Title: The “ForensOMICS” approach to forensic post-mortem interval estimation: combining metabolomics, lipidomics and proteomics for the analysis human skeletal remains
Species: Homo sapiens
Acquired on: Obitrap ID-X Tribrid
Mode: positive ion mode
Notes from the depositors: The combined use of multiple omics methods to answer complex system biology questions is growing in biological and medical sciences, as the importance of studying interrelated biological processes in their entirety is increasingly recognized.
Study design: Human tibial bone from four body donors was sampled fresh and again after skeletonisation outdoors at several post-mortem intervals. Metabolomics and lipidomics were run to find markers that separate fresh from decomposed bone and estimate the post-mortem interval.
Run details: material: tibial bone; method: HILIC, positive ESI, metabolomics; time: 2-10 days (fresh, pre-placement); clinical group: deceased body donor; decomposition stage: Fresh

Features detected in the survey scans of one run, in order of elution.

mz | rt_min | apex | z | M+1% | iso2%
125.986 | 8.33 | 1.0e5 | - | - | -
521.772 | 8.33 | 5.8e4 | - | - | -
638.699 | 8.33 | 3.7e4 | - | - | -
216.134 | 8.34 | 3.4e4 | - | - | -
242.161 | 8.35 | 3.4e4 | - | - | -
432.280 | 8.38 | 2.1e5 | 1 | 24 | -
725.519 | 8.38 | 2.1e5 | 1 | 33 | -
747.533 | 8.38 | 1.9e5 | 2 | 94 | -
527.402 | 8.38 | 1.6e5 | - | - | -
667.478 | 8.38 | 1.5e5 | - | - | -
645.464 | 8.38 | 1.4e5 | 1 | 30 | -
689.491 | 8.38 | 1.4e5 | - | - | -
344.228 | 8.38 | 1.3e5 | - | - | -
564.358 | 8.38 | 1.3e5 | 1 | 35 | -
687.431 | 8.38 | 7.6e4 | - | - | -
948.717 | 8.38 | 6.9e4 | 1 | 68 | -
904.691 | 8.38 | 6.3e4 | - | - | -
327.201 | 8.38 | 5.7e4 | - | - | -
548.727 | 8.38 | 5.2e4 | - | - | -
552.685 | 8.38 | 5.1e4 | - | - | -
792.562 | 8.38 | 4.8e4 | - | - | -
106.086 | 8.38 | 4.7e4 | - | - | -
513.888 | 8.38 | 4.6e4 | - | - | -
366.994 | 8.38 | 4.2e4 | - | - | -
581.701 | 8.38 | 4.1e4 | - | - | -
393.210 | 8.38 | 4.0e4 | - | - | -
342.212 | 8.38 | 4.0e4 | - | - | -
879.610 | 8.38 | 3.9e4 | 2 | 116 | -
710.448 | 8.38 | 3.4e4 | - | - | -
178.122 | 8.38 | 3.4e4 | - | - | -
467.301 | 8.38 | 3.3e4 | - | - | -
476.306 | 8.39 | 2.6e5 | 1 | 20 | -
126.055 | 8.39 | 2.5e5 | - | - | -
593.441 | 8.39 | 2.3e5 | - | - | -
520.332 | 8.39 | 2.3e5 | - | - | -
659.982 | 8.39 | 2.1e5 | 2 | 46 | -
388.254 | 8.39 | 2.1e5 | 1 | 18 | -
571.930 | 8.39 | 1.5e5 | 2 | 43 | -
623.452 | 8.39 | 1.5e5 | - | - | -
579.425 | 8.39 | 1.4e5 | - | - | -
416.285 | 8.39 | 1.3e5 | - | - | -
328.232 | 8.39 | 1.3e5 | - | - | -
792.060 | 8.39 | 1.3e5 | - | - | -
813.572 | 8.39 | 1.3e5 | 1 | 43 | -
733.517 | 8.39 | 1.3e5 | 2 | 65 | -
284.206 | 8.39 | 1.2e5 | - | - | -
711.504 | 8.39 | 1.1e5 | - | - | -
608.384 | 8.39 | 1.1e5 | 1 | 40 | -
372.259 | 8.39 | 1.1e5 | - | - | -
643.405 | 8.39 | 9.7e4 | 1 | 30 | -
601.940 | 8.39 | 9.3e4 | 2 | 55 | -
326.377 | 8.39 | 9.0e4 | - | - | -
731.457 | 8.39 | 8.9e4 | - | - | -
652.410 | 8.39 | 8.6e4 | - | - | -
638.470 | 8.39 | 8.6e4 | - | - | -
460.311 | 8.39 | 8.2e4 | - | - | -
777.542 | 8.39 | 8.2e4 | - | - | -
304.299 | 8.39 | 8.0e4 | - | - | -
696.436 | 8.39 | 7.3e4 | - | - | -
493.650 | 8.39 | 7.2e4 | 3 | 53 | -
563.402 | 8.39 | 7.2e4 | - | - | -
621.392 | 8.39 | 7.1e4 | - | - | -
835.584 | 8.39 | 7.0e4 | 2 | 143 | -
860.665 | 8.39 | 6.9e4 | - | - | -
816.639 | 8.39 | 6.5e4 | 1 | 39 | -
504.337 | 8.39 | 6.5e4 | - | - | -
505.890 | 8.39 | 6.1e4 | - | - | -
772.612 | 8.39 | 6.0e4 | - | - | -
629.469 | 8.39 | 5.8e4 | - | - | -
905.694 | 8.39 | 5.8e4 | - | - | -
651.482 | 8.39 | 5.0e4 | - | - | -
822.071 | 8.39 | 5.0e4 | - | - | -
756.532 | 8.39 | 5.0e4 | - | - | -
349.183 | 8.39 | 4.8e4 | - | - | -
533.340 | 8.39 | 4.7e4 | - | - | -
721.506 | 8.39 | 4.7e4 | - | - | -
261.130 | 8.39 | 4.3e4 | - | - | -
555.353 | 8.39 | 4.2e4 | - | - | -
592.419 | 8.39 | 4.2e4 | - | - | -
797.496 | 8.39 | 4.1e4 | - | - | -
727.024 | 8.39 | 4.1e4 | - | - | -
305.156 | 8.39 | 4.0e4 | - | - | -
482.405 | 8.39 | 4.0e4 | - | - | -
876.660 | 8.39 | 3.8e4 | 1 | 70 | -
298.185 | 8.39 | 3.8e4 | - | - | -
345.213 | 8.39 | 3.8e4 | - | - | -
920.686 | 8.39 | 3.7e4 | - | - | -
656.529 | 8.39 | 3.7e4 | - | - | -
993.746 | 8.39 | 3.7e4 | - | - | -
548.364 | 8.39 | 3.6e4 | - | - | -
420.404 | 8.39 | 3.6e4 | - | - | -
422.384 | 8.39 | 3.5e4 | - | - | -
570.457 | 8.39 | 3.4e4 | - | - | -
568.399 | 8.39 | 3.3e4 | - | - | -
536.403 | 8.39 | 3.3e4 | - | - | -
684.560 | 8.39 | 3.2e4 | - | - | -
480.425 | 8.39 | 3.2e4 | - | - | -
386.239 | 8.39 | 3.2e4 | - | - | -
182.985 | 8.41 | 9.6e4 | - | - | -
118.451 | 8.43 | 3.9e4 | - | - | -
117.723 | 8.43 | 3.2e4 | - | - | -
140.068 | 8.44 | 2.6e5 | 1 | 4 | -
791.558 | 8.44 | 1.9e5 | - | - | -
769.546 | 8.44 | 1.8e5 | 2 | 95 | -
441.209 | 8.44 | 1.7e5 | 1 | 14 | -
235.165 | 8.44 | 1.6e5 | - | - | -
257.147 | 8.44 | 1.3e5 | - | - | -
645.966 | 8.44 | 1.2e5 | - | - | -
704.510 | 8.44 | 1.2e5 | - | - | -
814.074 | 8.44 | 1.2e5 | - | - | -
755.530 | 8.44 | 1.0e5 | - | - | -
173.459 | 8.44 | 9.5e4 | - | - | -
709.444 | 8.44 | 8.6e4 | 2 | 70 | -
857.598 | 8.44 | 7.3e4 | 2 | 98 | -
731.959 | 8.44 | 6.7e4 | 2 | 49 | -
567.695 | 8.44 | 6.6e4 | - | - | -
992.744 | 8.44 | 6.3e4 | - | - | -
753.972 | 8.44 | 5.8e4 | - | - | -
271.176 | 8.44 | 5.7e4 | - | - | -
799.556 | 8.44 | 5.6e4 | - | - | -
497.235 | 8.44 | 5.5e4 | - | - | -
680.479 | 8.44 | 5.3e4 | - | - | -
521.335 | 8.44 | 5.3e4 | - | - | -
563.068 | 8.44 | 5.2e4 | - | - | -
607.428 | 8.44 | 4.7e4 | - | - | -
577.366 | 8.44 | 4.7e4 | - | - | -
582.036 | 8.44 | 4.7e4 | - | - | -
626.062 | 8.44 | 4.5e4 | - | - | -
463.191 | 8.44 | 4.4e4 | - | - | -
740.462 | 8.44 | 4.4e4 | - | - | -
964.714 | 8.44 | 4.3e4 | - | - | -
712.507 | 8.44 | 4.2e4 | - | - | -
819.510 | 8.44 | 4.2e4 | 2 | 100 | -
640.535 | 8.44 | 4.1e4 | - | - | -
728.587 | 8.44 | 3.9e4 | - | - | -
778.546 | 8.44 | 3.7e4 | - | - | -
821.570 | 8.44 | 3.6e4 | 1 | 51 | -
653.413 | 8.44 | 3.6e4 | - | - | -
771.051 | 8.44 | 3.5e4 | - | - | -
524.451 | 8.44 | 3.4e4 | - | - | -
496.420 | 8.44 | 3.4e4 | - | - | -
596.509 | 8.44 | 3.3e4 | - | - | -
549.061 | 8.44 | 3.3e4 | - | - | -
705.010 | 8.44 | 3.3e4 | - | - | -
226.154 | 8.44 | 3.3e4 | - | - | -
156.042 | 8.44 | 3.3e4 | - | - | -
508.456 | 8.44 | 3.3e4 | - | - | -
118.448 | 8.45 | 7.0e4 | - | - | -
117.725 | 8.45 | 6.8e4 | - | - | -
176.139 | 8.46 | 1.0e5 | - | - | -
594.444 | 8.46 | 6.0e4 | - | - | -
216.922 | 8.46 | 4.4e4 | - | - | -
354.213 | 8.47 | 3.6e4 | - | - | -
143.959 | 8.48 | 7.0e4 | - | - | -
494.811 | 8.48 | 5.7e4 | - | - | -
521.772 | 8.48 | 4.4e4 | - | - | -
200.114 | 8.48 | 3.2e4 | - | - | -
427.814 | 8.48 | 3.1e4 | - | - | -
126.055 | 8.51 | 2.3e5 | - | - | -
200.139 | 8.52 | 4.7e4 | - | - | -
426.198 | 8.52 | 3.4e4 | - | - | -
727.024 | 8.52 | 3.3e4 | - | - | -
512.246 | 8.52 | 3.2e4 | - | - | -
143.996 | 8.54 | 3.5e4 | - | - | -
609.298 | 8.55 | 3.5e4 | - | - | -
538.261 | 8.58 | 4.4e4 | 1 | 43 | -
345.144 | 8.58 | 3.9e4 | - | - | -
583.283 | 8.59 | 3.5e4 | - | - | -
125.986 | 8.62 | 1.1e5 | - | - | -
167.012 | 8.62 | 3.3e4 | - | - | -
313.186 | 8.63 | 4.0e4 | - | - | -
616.457 | 8.64 | 8.4e4 | - | - | -
567.025 | 8.64 | 7.7e4 | - | - | -
690.493 | 8.64 | 7.3e4 | - | - | -
778.044 | 8.64 | 6.5e4 | - | - | -
342.213 | 8.64 | 6.0e4 | - | - | -
240.180 | 8.64 | 5.8e4 | - | - | -
708.510 | 8.64 | 4.8e4 | - | - | -
592.418 | 8.64 | 4.6e4 | - | - | -
788.606 | 8.64 | 4.2e4 | - | - | -
596.377 | 8.64 | 4.1e4 | - | - | -
163.109 | 8.64 | 4.0e4 | - | - | -
607.428 | 8.64 | 3.9e4 | - | - | -
593.087 | 8.64 | 3.8e4 | - | - | -
638.971 | 8.64 | 3.6e4 | - | - | -
577.868 | 8.64 | 3.4e4 | - | - | -
537.265 | 8.64 | 3.2e4 | - | - | -
668.481 | 8.66 | 5.2e4 | - | - | -
231.181 | 8.66 | 5.0e4 | - | - | -
189.123 | 8.67 | 4.6e4 | - | - | -
480.786 | 8.68 | 3.2e4 | - | - | -
157.097 | 8.69 | 3.8e4 | - | - | -
245.160 | 8.69 | 3.7e4 | - | - | -
117.102 | 8.69 | 4.0e4 | - | - | -
385.171 | 8.70 | 8.1e4 | 1 | 17 | -
241.154 | 8.71 | 2.1e5 | 1 | 12 | -
383.229 | 8.71 | 3.9e4 | - | - | -
288.118 | 8.72 | 3.2e4 | - | - | -
115.086 | 8.73 | 9.9e4 | - | - | -
113.107 | 8.73 | 6.7e4 | - | - | -
339.202 | 8.75 | 7.4e4 | - | - | -
328.196 | 8.75 | 3.7e4 | - | - | -
901.622 | 8.75 | 3.5e4 | - | - | -
538.261 | 8.75 | 3.4e4 | - | - | -
563.736 | 8.75 | 3.1e4 | - | - | -
138.055 | 8.78 | 8.9e4 | - | - | -
186.087 | 8.79 | 9.2e4 | - | - | -
111.091 | 8.79 | 7.8e4 | - | - | -
192.138 | 8.79 | 7.5e4 | - | - | -
139.123 | 8.79 | 7.2e4 | - | - | -
169.169 | 8.79 | 6.5e4 | - | - | -
257.160 | 8.79 | 5.8e4 | - | - | -
400.182 | 8.79 | 4.9e4 | - | - | -
425.250 | 8.79 | 4.2e4 | - | - | -
592.418 | 8.79 | 4.0e4 | - | - | -
173.458 | 8.79 | 3.9e4 | - | - | -
578.412 | 8.79 | 3.4e4 | - | - | -
422.164 | 8.79 | 3.4e4 | - | - | -
116.107 | 8.79 | 3.4e4 | - | - | -
150.058 | 8.80 | 9.4e4 | - | - | -
133.031 | 8.80 | 4.6e4 | - | - | -
175.118 | 8.80 | 3.8e4 | - | - | -
167.154 | 8.80 | 3.7e4 | - | - | -
220.934 | 8.81 | 5.6e4 | - | - | -
260.160 | 8.81 | 3.7e4 | - | - | -
447.232 | 8.81 | 3.2e4 | - | - | -
231.181 | 8.82 | 4.1e4 | - | - | -
242.149 | 8.84 | 5.0e4 | - | - | -
548.726 | 8.84 | 4.5e4 | - | - | -
144.102 | 8.84 | 3.6e4 | - | - | -
117.138 | 8.85 | 2.1e5 | - | - | -
353.869 | 8.85 | 4.2e4 | - | - | -
228.145 | 8.85 | 3.4e4 | - | - | -
272.160 | 8.88 | 9.4e4 | - | - | -
130.159 | 8.89 | 2.7e5 | - | - | -
279.142 | 8.89 | 3.6e4 | - | - | -
349.892 | 8.90 | 1.3e5 | - | - | -
288.921 | 8.90 | 1.3e5 | - | - | -
216.922 | 8.90 | 1.0e5 | - | - | -
352.897 | 8.90 | 6.1e4 | - | - | -
421.856 | 8.90 | 3.9e4 | - | - | -
422.882 | 8.90 | 3.5e4 | - | - | -
489.843 | 8.90 | 3.4e4 | - | - | -
527.854 | 8.90 | 3.2e4 | - | - | -
281.904 | 8.91 | 2.0e5 | - | - | -
417.879 | 8.91 | 1.2e5 | - | - | -
420.885 | 8.91 | 8.0e4 | - | - | -
488.872 | 8.91 | 6.7e4 | - | - | -
624.846 | 8.91 | 5.6e4 | - | - | -
556.858 | 8.91 | 5.3e4 | - | - | -
760.821 | 8.91 | 4.7e4 | - | - | -
485.866 | 8.91 | 4.5e4 | - | - | -
424.897 | 8.91 | 3.9e4 | - | - | -
492.884 | 8.91 | 3.9e4 | - | - | -
356.909 | 8.91 | 3.5e4 | - | - | -
553.853 | 8.92 | 1.2e5 | - | - | -
621.840 | 8.92 | 1.1e5 | - | - | -
757.815 | 8.92 | 8.0e4 | - | - | -
689.828 | 8.92 | 6.8e4 | - | - | -
825.802 | 8.92 | 6.7e4 | - | - | -
828.807 | 8.92 | 3.5e4 | - | - | -
896.795 | 8.92 | 3.5e4 | - | - | -
961.776 | 8.92 | 3.1e4 | - | - | -
299.182 | 8.93 | 2.1e5 | 1 | 12 | -
893.789 | 8.93 | 4.2e4 | - | - | -
131.081 | 8.95 | 5.7e4 | - | - | -
435.232 | 8.95 | 4.0e4 | - | - | -
309.153 | 8.96 | 1.8e5 | - | - | -
907.325 | 8.96 | 1.4e5 | 2 | 142 | -
217.104 | 8.96 | 1.3e5 | 1 | 14 | -
305.156 | 8.96 | 1.2e5 | 1 | 9 | -
805.344 | 8.96 | 1.2e5 | - | - | -
173.461 | 8.96 | 1.2e5 | - | - | -
839.338 | 8.96 | 1.2e5 | 2 | 137 | -
393.209 | 8.96 | 1.1e5 | 1 | 22 | -
349.183 | 8.96 | 1.1e5 | - | - | -
437.235 | 8.96 | 1.1e5 | 1 | 22 | -
261.130 | 8.96 | 1.0e5 | - | - | -
477.243 | 8.96 | 9.5e4 | 1 | 30 | -
481.261 | 8.96 | 8.7e4 | 1 | 30 | -
173.078 | 8.96 | 8.2e4 | - | - | -
140.068 | 8.96 | 7.0e4 | - | - | -
525.287 | 8.96 | 6.2e4 | - | - | -
737.357 | 8.96 | 5.8e4 | - | - | -
205.069 | 8.96 | 5.7e4 | - | - | -
324.164 | 8.96 | 4.9e4 | - | - | -
569.313 | 8.96 | 4.7e4 | - | - | -
359.240 | 8.96 | 4.5e4 | - | - | -
613.339 | 8.96 | 4.0e4 | - | - | -
447.292 | 8.96 | 3.8e4 | - | - | -
212.100 | 8.96 | 3.7e4 | - | - | -
226.166 | 8.96 | 3.5e4 | - | - | -
661.958 | 8.96 | 3.3e4 | 2 | 54 | -
736.856 | 8.97 | 1.8e5 | 1 | 14 | -
167.079 | 8.97 | 1.8e5 | - | - | -
873.331 | 8.97 | 1.5e5 | - | - | -
975.313 | 8.97 | 1.3e5 | 2 | 118 | -
941.319 | 8.97 | 1.2e5 | - | - | -
771.351 | 8.97 | 8.7e4 | - | - | -
287.182 | 8.97 | 8.2e4 | - | - | -
489.243 | 8.97 | 7.0e4 | - | - | -
489.206 | 8.97 | 5.3e4 | - | - | -
357.153 | 8.97 | 4.9e4 | - | - | -
280.126 | 8.97 | 4.3e4 | - | - | -
668.869 | 8.97 | 4.2e4 | - | - | -
518.269 | 8.97 | 4.1e4 | - | - | -
441.297 | 8.97 | 3.9e4 | - | - | -
380.191 | 8.97 | 3.3e4 | - | - | -
253.127 | 8.98 | 8.3e4 | - | - | -
330.249 | 8.99 | 4.3e4 | - | - | -
161.103 | 8.99 | 4.1e4 | - | - | -
350.179 | 9.00 | 9.9e4 | - | - | -
901.808 | 9.01 | 4.5e4 | - | - | -
935.801 | 9.01 | 3.2e4 | - | - | -
608.876 | 9.02 | 6.8e4 | - | - | -
964.782 | 9.02 | 3.3e4 | - | - | -
488.872 | 9.03 | 6.5e4 | - | - | -
692.833 | 9.03 | 6.2e4 | - | - | -
298.024 | 9.03 | 4.9e4 | - | - | -
501.986 | 9.03 | 3.9e4 | - | - | -
442.869 | 9.03 | 3.6e4 | - | - | -
130.159 | 9.04 | 2.4e5 | - | - | -
424.897 | 9.04 | 4.5e4 | - | - | -
162.050 | 9.05 | 7.7e4 | - | - | -
488.952 | 9.05 | 3.9e4 | - | - | -
534.806 | 9.05 | 3.6e4 | - | - | -
352.978 | 9.07 | 6.2e4 | - | - | -
314.134 | 9.07 | 4.5e4 | - | - | -
323.168 | 9.08 | 4.2e4 | - | - | -
299.219 | 9.08 | 3.3e4 | - | - | -
133.133 | 9.10 | 2.0e5 | 1 | 6 | -
116.070 | 9.10 | 1.8e5 | - | - | -
537.675 | 9.10 | 4.4e4 | - | - | -
392.190 | 9.16 | 7.9e4 | - | - | -
370.208 | 9.16 | 5.0e4 | - | - | -
279.133 | 9.16 | 3.2e4 | - | - | -
273.166 | 9.17 | 1.5e5 | 1 | 13 | -
270.155 | 9.17 | 1.4e5 | 1 | 11 | -
160.034 | 9.17 | 9.5e4 | - | - | -
265.127 | 9.17 | 7.8e4 | - | - | -
271.176 | 9.17 | 4.3e4 | - | - | -
296.009 | 9.17 | 4.0e4 | - | - | -
182.090 | 9.17 | 3.9e4 | - | - | -
293.158 | 9.17 | 3.4e4 | - | - | -
380.190 | 9.17 | 3.3e4 | - | - | -
448.180 | 9.17 | 5.6e4 | - | - | -
130.159 | 9.18 | 2.7e5 | - | - | -
184.985 | 9.18 | 8.5e4 | - | - | -
243.145 | 9.18 | 8.0e4 | - | - | -
350.962 | 9.18 | 5.4e4 | - | - | -
173.461 | 9.18 | 5.1e4 | - | - | -
355.835 | 9.18 | 3.1e4 | - | - | -
426.198 | 9.19 | 6.8e4 | 1 | 18 | -
186.981 | 9.19 | 3.8e4 | - | - | -
343.197 | 9.20 | 4.7e4 | - | - | -
130.086 | 9.21 | 1.1e5 | - | - | -
136.075 | 9.21 | 3.4e4 | - | - | -
182.081 | 9.23 | 1.2e5 | - | - | -
362.019 | 9.23 | 3.9e4 | - | - | -
130.159 | 9.24 | 2.8e5 | - | - | -
226.045 | 9.24 | 9.4e4 | - | - | -
369.213 | 9.24 | 8.5e4 | - | - | -
111.091 | 9.24 | 8.5e4 | - | - | -
165.054 | 9.24 | 5.1e4 | - | - | -
400.219 | 9.24 | 3.9e4 | - | - | -
538.010 | 9.24 | 3.2e4 | - | - | -
242.149 | 9.27 | 4.7e4 | - | - | -
362.180 | 9.28 | 4.6e4 | - | - | -
592.753 | 9.28 | 3.7e4 | - | - | -
555.353 | 9.28 | 3.2e4 | - | - | -
340.198 | 9.29 | 5.4e4 | - | - | -
203.139 | 9.30 | 4.2e4 | - | - | -
126.055 | 9.31 | 2.7e5 | - | - | -
187.107 | 9.31 | 1.7e5 | 1 | 6 | -
162.112 | 9.31 | 1.3e5 | - | - | -
242.284 | 9.31 | 4.3e4 | - | - | -
169.170 | 9.31 | 3.6e4 | - | - | -
497.271 | 9.35 | 4.5e4 | - | - | -
245.149 | 9.36 | 6.9e4 | - | - | -
212.102 | 9.36 | 3.6e4 | - | - | -
213.123 | 9.36 | 3.3e4 | - | - | -
513.229 | 9.37 | 3.4e4 | - | - | -
214.129 | 9.38 | 8.6e4 | - | - | -
243.145 | 9.38 | 5.1e4 | - | - | -
265.127 | 9.40 | 5.8e4 | - | - | -
129.102 | 9.40 | 4.0e4 | - | - | -
529.297 | 9.40 | 3.5e4 | - | - | -
442.193 | 9.41 | 1.4e5 | 1 | 12 | -
301.234 | 9.41 | 1.2e5 | 1 | 16 | -
329.181 | 9.41 | 5.5e4 | - | - | -
335.218 | 9.41 | 4.8e4 | - | - | -
173.462 | 9.41 | 3.7e4 | - | - | -
306.894 | 9.44 | 8.0e4 | - | - | -
539.245 | 9.44 | 4.0e4 | - | - | -
126.022 | 9.45 | 2.6e5 | - | - | -
305.960 | 9.45 | 1.7e5 | - | - | -
173.459 | 9.45 | 1.4e5 | - | - | -
441.935 | 9.45 | 7.4e4 | - | - | -
174.123 | 9.45 | 6.0e4 | - | - | -
148.004 | 9.45 | 5.4e4 | - | - | -
